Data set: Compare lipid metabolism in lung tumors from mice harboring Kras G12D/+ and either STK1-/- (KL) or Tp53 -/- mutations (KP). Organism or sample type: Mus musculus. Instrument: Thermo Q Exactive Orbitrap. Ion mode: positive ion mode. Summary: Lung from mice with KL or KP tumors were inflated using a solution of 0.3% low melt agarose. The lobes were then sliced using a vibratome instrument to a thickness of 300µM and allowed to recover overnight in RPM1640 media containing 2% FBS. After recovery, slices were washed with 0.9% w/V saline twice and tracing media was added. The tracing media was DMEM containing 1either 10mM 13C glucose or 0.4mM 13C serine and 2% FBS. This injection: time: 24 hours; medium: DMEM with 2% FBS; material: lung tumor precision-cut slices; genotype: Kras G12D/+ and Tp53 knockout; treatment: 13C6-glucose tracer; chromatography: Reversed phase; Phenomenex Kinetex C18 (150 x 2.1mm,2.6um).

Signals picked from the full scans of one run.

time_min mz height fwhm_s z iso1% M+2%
11.44 672.540 9.7e5 6 1 37 -
11.44 729.573 7.8e5 7 - - -
11.44 824.581 6.8e5 10 - - -
11.44 735.571 5.6e5 5 - - -
11.44 738.542 5.1e5 5 - - -
11.45 909.615 5.5e6 5 1 40 24
11.45 742.536 2.0e6 8 1 32 -
11.45 1701.110 9.9e5 8 - - -
11.45 728.570 9.3e5 6 - - -
11.45 641.590 5.4e5 3 - - -
11.45 898.609 5.4e5 5 - - -
11.45 643.596 4.9e5 3 - - -
11.45 822.575 4.9e5 7 - - -
11.45 920.651 4.8e5 5 - - -
11.45 1704.122 4.7e5 9 - - -
11.45 518.368 4.6e5 10 - - -
11.46 646.581 2.6e6 8 1 54 -
11.46 858.524 9.1e5 10 - - -
11.46 540.497 8.9e5 5 - - -
11.46 793.596 7.0e5 3 - - -
11.46 1678.115 6.8e5 6 - - -
11.46 1648.444 6.2e5 3 - - -
11.46 787.431 5.9e5 10 - - -
11.46 1256.790 5.2e5 2 - - -
11.46 644.600 4.6e5 3 - - -
11.47 765.515 3.4e6 5 1 49 20
11.47 1510.083 9.4e5 3 - - -
11.47 1564.111 8.4e5 8 - - -
11.47 802.534 8.3e5 3 - - -
11.48 881.576 2.6e6 4 1 55 -
11.48 835.620 2.2e6 4 1 49 -
11.48 691.573 1.1e6 4 1 30 -
11.48 818.591 8.9e5 8 1 42 -
11.48 589.554 6.3e5 6 - - -
11.48 1482.121 6.0e5 4 - - -
11.48 732.583 4.9e5 5 - - -
11.49 878.568 5.3e6 4 1 56 -
11.49 781.572 1.5e6 5 - - -
11.49 1512.095 1.2e6 6 1 119 -
11.49 897.583 1.2e6 5 1 51 -
11.49 641.549 9.9e5 3 1 48 -
11.49 637.555 8.9e5 4 - - -
11.49 1477.091 8.3e5 4 1 81 99
11.49 849.584 8.1e5 7 1 80 -
11.49 918.604 5.7e5 5 - - -
11.49 746.532 2.2e6 10 - - -
11.49 864.638 8.4e5 4 1 57 -
11.49 1474.082 8.2e5 3 - - -
11.49 1560.097 6.5e5 3 - - -
11.49 1566.119 6.2e5 7 1 96 87
11.50 681.522 5.2e6 5 1 32 -
11.50 1433.102 3.4e6 4 1 70 25
11.50 688.527 2.6e6 11 1 41 -
11.50 614.558 1.4e6 4 - - -
11.50 1507.120 8.1e5 4 - - -
11.50 770.600 5.9e5 4 - - -
11.50 645.524 4.6e5 4 - - -
11.51 717.514 4.0e6 5 1 27 -
11.51 1483.118 3.7e6 5 1 97 57
11.51 719.625 3.7e6 5 1 46 44
11.51 613.554 2.0e6 5 - - -
11.51 636.495 1.9e6 5 1 41 -
11.51 873.583 1.9e6 5 1 52 -
11.51 1436.113 1.5e6 4 1 71 -
11.51 782.576 7.8e5 7 - - -
11.52 723.639 1.9e6 4 1 45 93
11.52 727.652 1.6e6 4 1 46 60
11.52 712.525 1.4e6 3 - - -
11.52 1418.180 1.3e6 3 1 105 82
11.52 1415.170 1.0e6 3 1 99 87
11.52 1560.145 1.0e6 3 - - -
11.52 961.539 9.7e5 4 - - -
11.52 1442.076 7.9e5 3 - - -
11.52 1413.163 6.0e5 3 - - -
11.53 1511.133 2.5e6 4 1 85 55
11.53 1557.133 1.2e6 3 1 69 -
11.53 639.506 1.1e6 4 - - -
11.53 741.529 8.0e5 3 - - -
11.53 870.598 7.9e5 4 - - -
11.53 1424.065 5.1e5 4 - - -
11.54 690.543 3.6e6 6 - - -
11.54 812.582 1.6e6 7 - - -
11.54 769.596 9.8e5 8 - - -
11.54 776.579 9.1e5 3 - - -
11.54 1534.138 7.0e5 3 - - -
11.54 641.512 6.9e5 5 - - -
11.54 1561.101 6.0e5 6 - - -
11.55 661.526 4.9e6 5 1 44 -
11.55 1419.137 4.7e6 4 1 82 79
11.55 579.533 2.1e6 9 1 42 -
11.55 682.560 1.9e6 5 1 43 -
11.55 792.554 1.9e6 15 1 71 -
11.55 767.589 1.1e6 9 - - -
11.55 774.594 1.1e6 5 - - -
11.55 795.562 1.1e6 7 - - -
11.55 1474.124 8.2e5 4 - - -
11.55 779.587 7.0e5 8 - - -
11.55 962.039 6.1e5 2 - - -
11.55 1537.147 5.4e5 3 - - -
11.56 700.572 5.0e6 5 1 42 -
